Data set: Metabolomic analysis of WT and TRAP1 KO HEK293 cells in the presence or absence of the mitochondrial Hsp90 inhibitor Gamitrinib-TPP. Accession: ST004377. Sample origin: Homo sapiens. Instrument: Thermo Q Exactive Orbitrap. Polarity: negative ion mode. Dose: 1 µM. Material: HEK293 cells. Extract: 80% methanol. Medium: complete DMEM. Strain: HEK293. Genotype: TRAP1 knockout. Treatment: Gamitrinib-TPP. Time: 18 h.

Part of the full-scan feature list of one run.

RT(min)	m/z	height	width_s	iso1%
0.17	89.025	2.1e6	9	-
0.24	114.020	9.1e5	175	-
0.40	89.025	2.1e6	11	-
0.53	141.017	4.5e6	28	-
0.62	89.025	2.2e6	29	-
0.89	141.017	4.9e6	11	-
1.04	232.925	9.3e5	5	-
1.09	89.025	2.0e6	9	-
1.27	141.017	6.0e6	23	-
1.29	232.925	3.7e5	4	-
1.49	97.041	8.1e5	218	-
1.71	141.017	5.9e6	27	-
1.87	89.024	2.1e6	12	-
1.91	89.025	1.9e6	7	-
1.96	141.017	6.2e6	15	-
2.02	141.017	6.2e6	5	-
2.02	417.322	5.8e6	13	25
2.02	166.994	1.1e6	419	-
2.02	393.278	4.9e5	13	23
2.04	389.291	2.8e6	13	22
2.04	265.148	7.1e5	11	14
2.08	473.218	6.1e5	14	29
2.10	283.264	2.6e6	19	19
2.10	89.024	2.1e6	25	-
2.10	144.965	6.4e5	4	-
2.15	98.025	9.4e5	234	-
2.17	255.233	3.8e6	17	17
2.17	144.965	1.4e6	8	-
2.25	227.202	3.4e5	13	14
2.30	257.176	8.1e5	12	16
2.30	233.046	4.4e5	10	5
2.34	199.170	6.8e5	13	13
2.47	141.017	6.7e6	31	-
2.49	89.024	2.1e6	24	-
2.49	171.139	9.6e5	11	11
2.56	157.123	8.2e5	7	-
2.67	141.017	6.7e6	7	-
2.67	127.015	7.0e5	142	-
2.76	150.002	3.8e5	13	5
2.81	141.017	6.8e6	8	-
2.85	89.025	1.8e6	7	-
2.87	141.017	6.6e6	13	-
3.07	89.025	1.8e6	8	-
3.19	112.986	3.0e7	18	2
3.19	129.056	5.7e6	40	7
3.19	194.989	3.5e5	16	-
3.19	197.963	3.3e5	15	-
3.21	114.020	6.0e5	221	-
3.27	112.999	1.2e6	11	-
3.29	141.017	7.2e6	16	-
3.52	141.017	7.0e6	17	-
3.65	156.991	5.0e5	87	-
3.69	89.024	1.9e6	19	-
3.81	141.017	6.8e6	5	-
3.85	92.025	9.8e5	107	-
3.85	127.015	6.6e5	87	-
4.14	141.017	6.9e6	15	-
4.16	89.024	1.9e6	9	-
4.36	353.049	2.2e6	27	20
4.41	168.067	1.9e6	23	9
4.48	89.024	1.9e6	23	-
4.59	115.040	1.7e6	31	6
4.77	141.017	7.1e6	32	-
4.86	141.017	7.1e6	7	-
5.01	141.017	7.4e6	11	-
5.15	92.025	9.1e5	30	-
5.17	89.025	1.8e6	7	-
5.19	141.017	7.4e6	7	-
5.40	141.017	7.7e6	12	-
5.40	190.054	9.0e5	17	8
5.44	89.025	1.9e6	8	-
5.49	92.025	9.0e5	79	-
5.53	97.041	7.3e5	200	-
5.53	156.991	5.0e5	38	-
5.69	89.025	1.9e6	7	-
5.73	134.047	6.0e5	22	6
5.96	89.024	1.9e6	19	-
6.00	112.052	4.9e5	17	4
6.16	89.024	1.9e6	16	-
6.23	85.030	6.6e5	23	5
6.69	89.025	1.9e6	9	-
6.71	141.017	9.7e6	79	-
6.74	89.024	1.9e6	13	-
6.76	192.034	3.0e6	16	7
6.80	141.017	1.1e7	12	-
6.80	146.966	7.3e5	12	-
6.87	92.025	6.9e5	12	-
6.91	164.072	4.1e6	5	-
7.00	164.072	1.9e7	6	-
7.02	156.991	5.5e5	96	-
7.04	246.075	1.3e6	17	12
7.07	164.072	2.1e7	9	11
7.09	127.015	7.4e5	141	-
7.09	147.045	3.6e5	14	10
7.19	132.012	8.1e5	15	5
7.23	89.024	2.1e6	9	-
7.28	114.020	5.9e5	68	-
7.30	130.087	3.4e7	15	0
7.30	92.025	7.0e5	25	-
7.32	131.091	2.3e6	15	3
7.34	281.099	4.5e5	13	9
7.38	218.103	9.7e6	14	10
7.40	92.025	5.7e5	12	-
7.40	300.107	4.7e5	14	12
7.42	89.025	1.9e6	6	-
7.46	89.024	2.2e6	15	-
7.51	130.051	9.5e5	8	-
7.55	129.056	4.2e5	19	-
7.57	131.091	1.3e6	9	-
7.57	130.051	1.0e6	5	6
7.61	156.991	5.5e5	18	-
7.63	166.018	7.8e5	17	5
7.66	212.091	1.4e6	21	9
7.70	89.024	2.6e6	17	-
7.70	87.020	3.5e5	27	-
7.74	181.051	3.9e5	16	11
7.76	88.004	9.6e5	29	-
7.81	92.025	5.4e5	27	-
7.85	127.001	7.1e5	348	-
7.96	89.024	7.4e6	5	-
8.01	203.083	2.3e6	16	11
8.05	160.062	6.6e5	14	7
8.07	148.044	5.6e6	14	6
8.07	230.047	9.0e5	17	8
8.07	129.056	4.8e5	27	-
8.09	243.062	4.6e5	16	11
8.11	75.009	5.2e5	28	-
8.11	288.986	4.4e5	14	-
8.11	89.022	4.1e5	17	-
8.11	89.022	3.7e5	5	-
8.13	187.042	6.7e6	13	6
8.13	90.028	2.0e6	4	-
8.13	186.046	1.7e6	13	-
8.16	92.025	4.8e5	6	-
8.18	171.028	1.7e6	17	5
8.18	201.038	7.3e5	12	6
8.20	89.024	6.4e7	8	0
8.20	90.028	2.2e6	14	-
8.33	89.024	4.0e7	9	-
8.38	143.991	6.4e5	21	3
8.38	156.991	5.7e5	13	-
8.42	146.966	2.7e6	20	-
8.42	127.001	7.0e5	26	-
8.51	156.991	5.7e5	23	-
8.53	198.075	5.1e5	15	7
8.57	127.015	8.1e5	79	-
8.57	151.026	7.7e5	21	6
8.61	116.072	1.3e7	15	6
8.61	213.013	1.0e6	16	6
8.61	92.975	5.6e5	84	-
8.61	151.061	4.0e5	19	7
8.66	155.010	7.2e5	6	8
8.66	128.030	4.7e5	9	-
8.68	114.056	5.1e6	15	5
8.68	127.015	8.5e5	7	10
8.70	128.035	7.0e7	15	5
8.70	257.078	8.1e5	9	11
8.70	127.002	6.1e5	7	-
8.70	361.063	3.1e5	14	17
8.72	279.060	2.9e6	14	10
8.76	155.010	8.8e5	10	-
8.76	150.017	3.8e5	22	6
8.78	210.038	1.9e6	23	8
8.78	292.042	3.8e5	22	15
8.80	97.041	5.3e5	65	-
8.80	185.994	3.4e5	22	6
8.85	302.001	6.8e5	17	-
8.91	308.099	4.0e5	12	12
8.91	126.905	3.0e5	25	-
9.00	89.025	5.1e6	5	-
9.07	156.991	6.0e5	57	-
9.09	217.003	1.2e6	212	8
9.09	217.030	9.0e5	23	8
9.11	201.026	7.3e5	211	-
9.13	179.056	1.5e6	23	10
9.13	228.049	3.8e5	18	10
9.15	146.046	1.2e7	15	6
9.15	215.033	2.8e6	23	6
9.15	326.109	7.4e5	14	12
9.15	116.035	6.3e5	26	5
9.17	242.052	5.0e5	22	-
9.21	180.067	7.6e6	18	-
9.23	344.073	3.1e5	19	14
9.26	262.070	8.9e5	18	-
9.28	157.037	7.4e5	9	-
9.32	127.001	8.1e5	80	-
9.36	157.037	8.1e5	11	5
9.54	181.072	5.1e6	17	7
9.54	217.048	1.3e6	16	7
9.59	173.957	3.3e5	36	-
9.59	235.954	3.2e5	26	-
9.61	208.935	7.2e5	34	-
9.61	232.979	6.6e5	37	-
9.61	232.925	3.0e5	28	-
9.63	172.958	3.3e6	39	-
9.74	143.035	9.7e5	7	-
9.76	187.098	3.3e5	35	-
9.78	142.020	5.3e5	64	-
9.80	89.024	7.3e6	8	-
9.87	141.017	1.2e7	209	-
9.87	305.023	6.0e5	40	11
9.87	129.056	4.5e5	96	-
9.89	156.991	7.1e5	42	5
9.89	164.039	4.5e5	13	8
9.89	344.102	3.2e5	12	11
9.89	261.059	3.0e5	25	-
9.91	114.020	6.0e5	109	-
9.91	321.080	3.9e5	24	-
9.94	216.036	1.6e6	54	2
9.94	223.020	1.1e6	43	-
9.94	112.986	6.8e5	79	-
9.96	359.120	6.4e5	26	13
9.96	105.019	4.2e5	16	-
9.96	116.973	3.3e5	76	-
9.98	242.052	2.5e6	43	-
9.98	142.020	5.5e5	42	-
10.00	215.033	2.4e7	53	-
10.02	89.024	9.3e6	14	-
10.04	127.015	8.6e5	85	-
10.04	97.041	6.3e5	20	-
10.04	212.024	4.8e5	12	6
10.08	294.069	4.6e5	13	9
10.10	88.040	2.7e6	6	1
10.10	87.009	1.6e6	150	-
10.10	71.014	1.5e6	39	4
10.10	85.030	4.1e5	42	-
10.12	212.065	2.1e6	18	7
10.12	130.051	1.3e6	15	6
10.12	310.115	1.2e6	11	10
10.12	129.056	4.5e5	17	-
10.14	113.025	3.6e6	39	6
10.14	143.035	2.5e6	36	7
10.14	149.046	7.8e5	39	-
10.14	143.108	6.0e5	7	-
10.16	179.056	2.1e7	39	7
10.16	119.035	7.0e6	61	5
10.16	239.077	3.8e6	39	-
10.16	310.126	3.7e6	16	10
10.16	161.046	3.2e6	39	7
10.16	101.024	2.8e6	43	-
10.16	131.035	1.2e6	39	6
10.16	283.030	5.5e5	20	-
10.16	125.024	3.0e5	38	-
10.18	89.024	9.8e6	22	4
10.18	283.114	1.8e6	13	8
10.18	316.117	4.3e5	17	15
10.18	436.165	3.1e5	13	14
10.20	130.062	5.9e6	17	5
10.20	74.025	7.4e5	6	-
10.22	367.105	5.6e6	14	14
10.22	366.109	1.5e6	14	-
10.22	127.015	9.3e5	6	-
10.22	112.986	7.0e5	10	-
10.22	225.062	4.4e5	41	-
10.24	135.030	7.5e6	14	4
10.24	315.093	3.8e5	13	-
10.24	240.081	3.7e5	38	-
10.26	88.040	4.6e6	10	3
10.26	143.108	6.0e5	26	-
10.26	287.052	3.9e5	16	-
10.26	547.169	3.1e5	18	28
10.26	118.046	3.1e5	8	-
10.28	271.103	1.5e6	12	9
10.28	127.051	4.8e5	10	-
10.28	87.020	4.2e5	127	-
10.30	298.114	3.6e7	17	11
10.32	74.025	1.1e6	13	-
10.32	72.009	8.8e5	16	-
10.32	111.020	3.6e5	542	-
10.34	118.051	5.1e7	16	4
10.36	200.054	2.2e6	14	7
10.36	334.126	1.6e6	13	14
10.36	259.091	1.1e6	12	9
10.38	154.062	1.2e7	14	7
10.40	245.043	1.9e6	12	7
10.40	167.021	9.2e5	6	7
10.40	282.057	3.9e5	12	13
10.40	295.102	3.5e5	11	12
10.42	124.007	2.3e6	4	-
10.42	97.041	6.3e5	74	-
10.42	236.065	3.0e5	10	-
10.44	292.016	1.2e6	13	-
10.44	288.076	7.9e5	9	10
10.44	94.981	3.2e5	77	-
10.46	190.015	3.1e5	7	-
10.48	108.013	7.9e5	11	-
10.48	304.071	5.9e5	10	8
10.48	206.010	4.2e5	6	-
10.52	127.015	8.7e5	23	-
10.54	297.973	6.3e5	7	-
10.56	217.030	7.8e6	53	-
10.56	271.004	2.8e6	19	5
10.56	130.957	2.2e6	5	-
10.56	94.925	5.6e5	5	-
10.56	328.963	3.0e5	19	-
10.56	418.001	3.0e5	7	-
10.58	181.966	2.9e6	21	-
10.58	249.022	1.9e6	14	4
10.58	183.963	1.0e6	20	-
10.58	320.092	5.3e5	6	10
10.58	165.040	4.6e5	22	-
10.58	319.006	3.7e5	7	-
10.60	130.062	4.2e5	7	-
10.60	124.002	3.8e5	12	-
10.62	92.928	2.5e6	7	-
10.62	94.925	1.7e6	5	-
10.62	125.007	6.6e5	15	-
10.64	128.892	4.8e5	11	16
10.66	124.007	6.6e7	14	0
10.66	125.011	1.8e6	14	-
10.66	276.931	6.0e5	21	-
10.66	140.976	5.8e5	16	-
10.66	142.973	5.5e5	15	-
10.66	195.976	4.9e5	15	-
10.66	70.946	4.6e5	16	-
10.66	193.979	3.7e5	18	-
10.66	87.973	3.5e5	16	-
10.68	94.991	1.1e6	11	-
10.68	72.943	5.1e5	19	-
10.68	79.957	4.4e5	14	-
10.70	377.086	2.2e6	18	-
10.70	112.999	1.8e6	448	-
10.70	96.988	4.8e5	22	-
10.70	124.011	4.4e5	13	-
10.72	280.104	8.8e6	15	11
10.72	198.954	1.4e6	24	-
10.72	379.082	7.3e5	18	-
10.72	145.107	6.5e5	14	-
10.72	250.093	5.8e5	15	18
10.72	384.972	4.8e5	36	-
10.74	330.919	3.1e6	22	26
10.74	87.009	1.2e6	6	-
10.74	160.061	1.0e6	16	8
10.74	127.015	8.6e5	8	-
10.74	329.923	8.1e5	21	-
10.74	254.939	7.8e5	22	-
10.74	311.912	6.4e5	22	-
10.74	145.073	4.1e5	15	-
10.76	378.098	2.6e6	14	16
10.76	88.004	1.3e6	160	-
10.76	112.986	1.0e6	33	-
10.76	174.964	7.4e5	22	15
10.76	258.921	5.7e5	22	-
10.76	270.077	4.8e5	11	-
10.76	253.942	4.2e5	20	-
10.76	316.080	3.2e5	19	-
10.76	218.941	3.1e5	22	-
10.78	145.062	4.5e8	15	5
10.78	181.039	1.5e7	15	6
10.78	146.059	3.2e6	15	5
10.78	252.942	1.9e6	25	-
10.78	308.099	1.2e6	13	15
10.78	234.931	6.3e5	22	-
10.78	173.082	5.6e5	19	-
10.78	197.958	3.9e5	22	-
10.78	226.986	3.0e5	12	-
10.80	127.051	1.3e7	15	5
10.80	125.036	1.2e6	15	-
10.80	292.059	5.7e5	12	-
10.80	98.025	5.3e5	253	-
10.80	80.917	4.7e5	14	-
10.80	78.919	4.6e5	12	-
10.80	350.017	4.1e5	11	-
10.80	176.056	3.3e5	20	-
10.82	98.967	2.4e6	19	-
10.82	145.067	2.4e6	15	-
10.82	118.051	2.1e6	14	-
10.82	109.041	9.2e5	18	-
10.82	145.071	5.5e5	15	-
10.82	251.945	4.8e5	25	-
10.84	312.908	2.6e6	22	24
10.84	112.999	1.8e6	52	-
10.84	291.131	6.1e5	11	-
10.84	130.062	3.1e5	6	-
10.86	209.934	2.2e6	42	-
10.86	336.899	6.1e5	24	33
10.86	217.083	3.0e5	13	-
10.88	203.021	2.1e6	15	6
10.88	145.017	8.5e5	12	-
10.88	260.979	6.5e5	15	-
10.88	134.895	5.6e5	31	-
10.90	262.976	4.7e5	14	-
10.91	87.009	1.3e6	44	-
10.93	208.935	2.2e7	41	-
10.93	210.932	9.3e6	34	-
10.93	96.970	9.0e6	18	1
10.93	168.043	2.6e6	11	5
10.93	94.925	2.1e6	22	-
10.93	146.046	1.5e6	5	-
10.93	127.015	9.3e5	44	-
10.93	211.931	8.6e5	34	14
10.93	174.947	8.2e5	20	-
10.93	132.946	7.8e5	26	-
10.93	204.020	3.3e5	9	-
10.95	92.928	3.0e6	21	-
10.95	195.051	2.8e6	12	7
10.95	88.004	1.6e6	95	-
10.95	343.091	1.3e6	14	15
10.95	288.909	7.2e5	11	-
10.95	212.928	7.2e5	19	-
